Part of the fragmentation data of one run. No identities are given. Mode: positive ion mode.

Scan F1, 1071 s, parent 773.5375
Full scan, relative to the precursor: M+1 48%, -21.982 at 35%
strong (>30%): 111.0915

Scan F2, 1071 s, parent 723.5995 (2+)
strong (>30%): 60.0809 439.2021 495.2650 551.3275 607.3899 723.5991
medium (5-30%): 383.1394 440.2059 496.2690 552.3307 608.3945
weak (<5%): 57.0695 663.4551

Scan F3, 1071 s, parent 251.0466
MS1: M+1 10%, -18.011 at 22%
strong (>30%): 59.0490 201.7973 251.0467
medium (5-30%): 79.0391 132.0851

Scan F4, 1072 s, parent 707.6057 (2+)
strong (>30%): 439.2028 440.2067 495.2652 496.2688 551.3283 552.3314 608.3927 707.6041
medium (5-30%): 57.0700 184.0733 383.1391 384.1438 607.3933 664.4565

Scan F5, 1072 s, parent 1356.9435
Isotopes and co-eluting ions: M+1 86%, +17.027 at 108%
strong (>30%): 495.2651 551.3275 607.3901 663.4526
medium (5-30%): 439.2032

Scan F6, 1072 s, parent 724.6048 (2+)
strong (>30%): 440.2064 495.2653 496.2681 552.3308 608.3927 724.6027
medium (5-30%): 57.0700 60.0809 383.1399 384.1419 439.2028 497.2718 551.3278 553.3331 607.3889 609.3912 664.4619

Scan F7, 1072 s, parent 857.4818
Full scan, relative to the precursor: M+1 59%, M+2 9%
strong (>30%): 116.9677 195.0358
weak (<5%): 134.9783 184.0730

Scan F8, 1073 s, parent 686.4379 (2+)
strong (>30%): 105.0698 384.3255 385.3289 386.3410 387.3442
medium (5-30%): 106.0731 117.0696 122.0964 131.0853 132.0889 145.1011 355.3010 356.3031 401.3519 402.3553 403.3690 404.3711 686.4363
weak (<5%): 95.0852

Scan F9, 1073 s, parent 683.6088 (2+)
strong (>30%): 105.0697 382.3867 383.3897 384.3253 401.3522 647.6345
medium (5-30%): 100.1118 101.1154 117.0696 117.1385 131.0856 145.1013 355.3000 365.3596 366.3635 367.2979 381.3834 386.3403 441.2096 496.2679 497.2725 498.2740 553.3321 554.3348 610.3969
weak (<5%): 122.0963 173.1322 187.1485

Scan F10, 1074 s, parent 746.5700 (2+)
strong (>30%): 184.0730 384.3252 401.3517
medium (5-30%): 105.0696 117.0697 131.0851 355.2983 367.2984 665.5963
weak (<5%): 145.1007

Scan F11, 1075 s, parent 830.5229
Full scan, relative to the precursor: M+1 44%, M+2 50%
strong (>30%): 184.0732
medium (5-30%): 86.0963

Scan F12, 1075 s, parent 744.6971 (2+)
strong (>30%): 105.0697 384.3257 386.3409 401.3524
medium (5-30%): 59.0604 60.0558 60.0809 80.0492 81.0699 91.9985 117.0697 122.0963 131.0854 141.9538 145.1007 215.3472 233.6217 272.1989 355.2982 400.3582 403.3662 417.3843 619.8274 653.6656 667.6091 695.6777
weak (<5%): 196.4045 203.8372

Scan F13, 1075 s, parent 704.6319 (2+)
strong (>30%): 385.3281 386.3321 495.2658 704.6342
medium (5-30%): 82.6026 89.5717 105.0698 106.0728 117.0700 131.0856 154.5198 184.0737 203.9642 355.7394 356.3018 358.3101 359.3122 360.3174 384.3262 387.3373 402.3545 403.3580 404.3603 424.2848 439.2033 500.9413 551.3249 607.3910

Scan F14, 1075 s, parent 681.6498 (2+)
strong (>30%): 100.1119 381.3831 645.6284
medium (5-30%): 117.1384 364.3565 439.2029 440.2065 495.2649 496.2692 552.3317 608.3936
weak (<5%): 551.3273

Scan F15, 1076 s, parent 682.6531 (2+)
strong (>30%): 100.1119 381.3832 382.3862 646.6317
medium (5-30%): 101.1152 117.1385 364.3564 365.3599 440.2086 441.2100 496.2675 497.2713 552.3296 553.3354 609.3951

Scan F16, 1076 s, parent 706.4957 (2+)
strong (>30%): 439.2027 495.2655 551.3278 607.3901
medium (5-30%): 184.0733 383.1410 663.4525
weak (<5%): 57.0700

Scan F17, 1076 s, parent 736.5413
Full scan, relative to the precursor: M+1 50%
strong (>30%): 74.0963

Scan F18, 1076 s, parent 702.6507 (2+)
strong (>30%): 105.0698 358.3096 384.3254 385.3290 401.3518 402.3551
medium (5-30%): 106.0729 117.0698 118.0730 122.0961 131.0854 132.0885 145.1010 187.1483 201.1641 355.2983 356.3006 368.3032 375.3350 666.6022
weak (<5%): 95.0852 159.1166

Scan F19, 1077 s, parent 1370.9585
strong (>30%): 495.2650 551.3277 607.3904 663.4530
medium (5-30%): 439.2021

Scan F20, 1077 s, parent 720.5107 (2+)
strong (>30%): 58.0653
medium (5-30%): 184.0734
weak (<5%): 495.2644

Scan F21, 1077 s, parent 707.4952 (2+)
strong (>30%): 439.2026 495.2654 496.2686 552.3302 608.3942
medium (5-30%): 57.0700 85.5579 96.1621 100.3943 112.5057 119.1855 120.6824 152.0164 158.7443 176.5438 184.0732 224.5170 241.9779 266.7890 312.5897 383.1387 440.2056 551.3265 607.3918 650.9227 664.4554
weak (<5%): 62.4299 71.0060

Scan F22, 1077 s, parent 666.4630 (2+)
strong (>30%): 100.1119 381.3832 382.3863 383.3987 384.4019 648.6471
medium (5-30%): 83.0854 101.1152 117.1385 364.3556 365.3602 366.3725 367.3760 441.2083 442.2124 497.2725 498.2744 553.3326 554.3358
weak (<5%): 440.2046 496.2669

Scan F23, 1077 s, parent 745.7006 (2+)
strong (>30%): 105.0698 384.3258 385.3296 386.3412 387.3438 401.3546
medium (5-30%): 60.0558 60.0809 83.0602 86.9366 106.0730 117.0699 122.0961 131.0854 208.8695 271.8000 354.2880 355.2988 356.3009 400.3534 402.3548 403.3675 404.3688 415.3739 505.3831 639.0424 665.5928 668.6201

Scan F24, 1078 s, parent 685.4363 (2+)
strong (>30%): 105.0697 384.3254 386.3411
medium (5-30%): 117.0696 122.0962 131.0854 355.2989 401.3518 403.3676
weak (<5%): 145.1014

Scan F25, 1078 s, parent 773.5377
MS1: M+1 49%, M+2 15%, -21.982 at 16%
strong (>30%): 111.0915
medium (5-30%): 184.0731

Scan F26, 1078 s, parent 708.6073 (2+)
strong (>30%): 439.2029 495.2654 551.3275
medium (5-30%): 383.1387 607.3909 663.4500

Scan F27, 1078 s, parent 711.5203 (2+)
strong (>30%): 441.2089 496.2694 497.2717 498.2753 553.3350 554.3370 610.4011 648.6494
medium (5-30%): 57.0700 100.1120 116.8939 117.1387 193.0527 217.8279 294.6415 315.4168 364.3548 381.3812 382.3853 383.3990 384.4045 440.2043 442.2101 521.0359 552.3279 609.3890 647.6448 666.4568

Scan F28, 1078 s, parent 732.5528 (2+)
strong (>30%): 105.0698 184.0732 384.3253 385.3289 386.3383 387.3446 388.3470 401.3519
medium (5-30%): 106.0732 117.0697 122.0961 131.0852 132.0885 145.1011 355.2992 356.3009 367.2988 402.3539 403.3619 404.3701 405.3743 665.5911 669.6187
weak (<5%): 357.3045

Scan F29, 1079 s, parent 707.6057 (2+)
strong (>30%): 495.2642 496.2696 707.6057
medium (5-30%): 184.0736 439.2030 440.2059 551.3264 552.3301 607.3898 608.3939
weak (<5%): 53.7277 56.9596 57.0701 62.6594 71.1110 74.7063 106.5597 248.2819 341.2414

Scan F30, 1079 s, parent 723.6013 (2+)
strong (>30%): 60.0809 495.2660 723.5991
medium (5-30%): 383.1411 439.2022 440.2075 496.2681 551.3322 552.3328 607.3904 608.3947
weak (<5%): 57.0700 59.0604 60.0561 71.0305 175.0279 241.5172 255.8273 301.3609 367.3930 664.4543

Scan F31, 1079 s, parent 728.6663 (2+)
strong (>30%): 105.0698 384.3258 401.3532
medium (5-30%): 91.9979 117.0699 122.0957 131.0855 145.1001 355.2982 382.3095 386.3418 665.5963
weak (<5%): 159.1163 201.1638 306.9814 382.3893 399.3336 417.3465 647.6364

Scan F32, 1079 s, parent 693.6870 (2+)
strong (>30%): 100.1120 381.3835 383.3974 409.4160 411.4299 675.6760
medium (5-30%): 59.0493 73.1610 88.6934 117.1384 144.1131 155.4476 184.0735 203.5322 222.7946 256.8893 364.3569 366.3723 394.4038 546.2153
weak (<5%): 53.2594 55.3223 71.9376 78.7388 121.0568

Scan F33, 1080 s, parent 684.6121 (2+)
strong (>30%): 100.1119 105.0696 131.0851 383.3896 384.3244 385.3283 648.6384
medium (5-30%): 83.0852 101.1154 106.0725 117.0699 118.0489 122.0960 128.7558 132.0899 171.1169 288.7774 355.2970 356.3004 381.3812 382.3867 384.3936 386.3420 399.2444 401.3506 402.3547 505.1995 646.6254

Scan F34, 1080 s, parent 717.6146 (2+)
strong (>30%): 105.0697 384.3256 385.3283 386.3410 387.3441 401.3506
medium (5-30%): 81.0697 106.0731 117.0696 122.0962 131.0852 145.1007 157.1006 201.1638 355.2980 358.3073 372.3233 382.3098 399.3380 400.3208 402.3559 403.3674 404.3724 417.3453 663.5816 668.6147
weak (<5%): 95.0852 112.9087

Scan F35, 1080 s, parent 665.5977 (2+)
strong (>30%): 100.1119 381.3831 383.3987 647.6434
medium (5-30%): 117.1384 364.3564 366.3721 440.2061 441.2065 496.2694 497.2720 553.3351
weak (<5%): 83.0852

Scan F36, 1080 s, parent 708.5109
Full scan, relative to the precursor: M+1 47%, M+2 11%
strong (>30%): 439.2026 495.2655 551.3279 607.3902
medium (5-30%): 383.1410 663.4485

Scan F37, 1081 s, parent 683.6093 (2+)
strong (>30%): 100.1119 105.0698 381.3838 382.3859 383.3896 384.3255 647.6348
medium (5-30%): 83.0854 101.1152 117.0696 117.1385 122.0967 131.0854 145.1008 355.2999 364.3556 365.3602 366.3637 367.2980 386.3409 401.3513
weak (<5%): 159.1168 173.1324

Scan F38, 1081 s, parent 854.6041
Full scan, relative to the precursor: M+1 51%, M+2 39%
strong (>30%): 184.0732
medium (5-30%): 86.0964

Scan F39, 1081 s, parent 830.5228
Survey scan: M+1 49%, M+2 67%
strong (>30%): 184.0732
medium (5-30%): 86.0963

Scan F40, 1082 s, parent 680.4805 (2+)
strong (>30%): 439.2028 495.2656 551.3273 607.3917
medium (5-30%): 57.0699 100.1118 383.1396 663.4489

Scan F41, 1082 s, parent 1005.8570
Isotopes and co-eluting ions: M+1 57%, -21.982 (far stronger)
strong (>30%): 705.5891 1005.8552
medium (5-30%): 143.8762 144.1819 154.9127 367.2123 397.2003 705.4755 709.0717
weak (<5%): 74.8926 80.0899 216.0452 255.0723

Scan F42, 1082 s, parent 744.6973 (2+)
strong (>30%): 105.0698 384.3256 386.3412 401.3518
medium (5-30%): 60.0810 117.0698 122.0963 131.0854 145.1010 355.2985 382.3102 400.3592 403.3678 414.3720 667.6093
weak (<5%): 59.0605 367.3000 399.3355

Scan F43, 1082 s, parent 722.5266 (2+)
strong (>30%): 60.0810 495.2640 551.3276
medium (5-30%): 50.7494 58.0652 100.0904 135.2353 142.5720 169.1443 174.7993 178.2849 184.0710 199.1809 214.2429 263.8220 439.2013 607.3885

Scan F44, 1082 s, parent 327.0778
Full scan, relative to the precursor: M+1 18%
strong (>30%): 60.0742 73.0107 144.1188 327.0770

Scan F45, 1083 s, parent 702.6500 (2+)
strong (>30%): 105.0697 358.3102 384.3254 385.3286 401.3514 402.3550
medium (5-30%): 106.0730 117.0697 118.0732 122.0963 131.0854 132.0887 145.1012 173.1323 187.1483 355.2990 356.3033 367.2983 368.3008 375.3366 639.5767 666.6014
weak (<5%): 143.0854 201.1638 215.1795

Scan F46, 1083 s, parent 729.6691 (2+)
strong (>30%): 105.0698 384.3259 385.3288 386.3419 401.3514 412.3559
medium (5-30%): 106.0732 117.0696 122.0963 131.0854 145.1010 154.0518 159.1173 184.0737 190.9876 201.1633 355.2989 356.3019 367.3004 383.3174 387.3435 402.3564 403.3692 429.3827 666.6060
weak (<5%): 81.0700 85.7532 139.1119

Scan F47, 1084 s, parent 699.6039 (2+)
strong (>30%): 105.0697 384.3256 400.3614 401.3515
medium (5-30%): 52.2905 52.5246 63.7700 67.8917 117.0697 122.0959 126.4454 131.0854 145.1019 165.6904 218.0671 286.7687 345.8558 382.3101 386.3406 396.2695 399.3354 654.7311 663.5798

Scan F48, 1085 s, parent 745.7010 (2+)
strong (>30%): 105.0697 384.3256 385.3290 386.3414 387.3453 401.3534
medium (5-30%): 60.0558 60.0809 91.9913 106.0733 117.0698 122.0964 131.0856 145.1006 184.0703 201.1625 204.2917 214.9207 229.0784 233.8556 355.2986 400.3559 402.3538 403.3676 404.3712 414.3713 415.3746 665.5956

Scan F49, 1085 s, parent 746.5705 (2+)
strong (>30%): 384.3257 401.3521
medium (5-30%): 105.0698 117.0697 131.0854 184.0735 355.2989 367.2988 665.5967
weak (<5%): 145.1008

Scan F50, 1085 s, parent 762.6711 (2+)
strong (>30%): 105.0695 384.3264 401.3520 417.3469
medium (5-30%): 60.5473 61.5076 69.0799 78.7276 94.0366 117.0698 120.3325 121.3022 122.0958 122.7228 131.0849 190.9978 237.9995 271.6943 300.2371 355.2970 372.3255 382.3115 385.3282 386.3329 400.3198 402.3570 642.1330 663.5698

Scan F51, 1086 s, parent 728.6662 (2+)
strong (>30%): 105.0698 384.3254 386.3422 401.3520
medium (5-30%): 91.9913 117.0699 122.0964 131.0856 145.1016 355.2985 382.3082 399.3363 403.3676 417.3503 647.6349 665.5948
weak (<5%): 159.1150 174.6402 367.1277 537.5161

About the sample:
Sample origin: Homo sapiens
Instrument: Thermo Q Exactive Orbitrap
Method: reversed phase C30, positive mode
Treatment: 13C3 serine tracer
Time: 24 hours
Strain: A549
Genotype: wild type
Material: lung cancer cells
Dataset: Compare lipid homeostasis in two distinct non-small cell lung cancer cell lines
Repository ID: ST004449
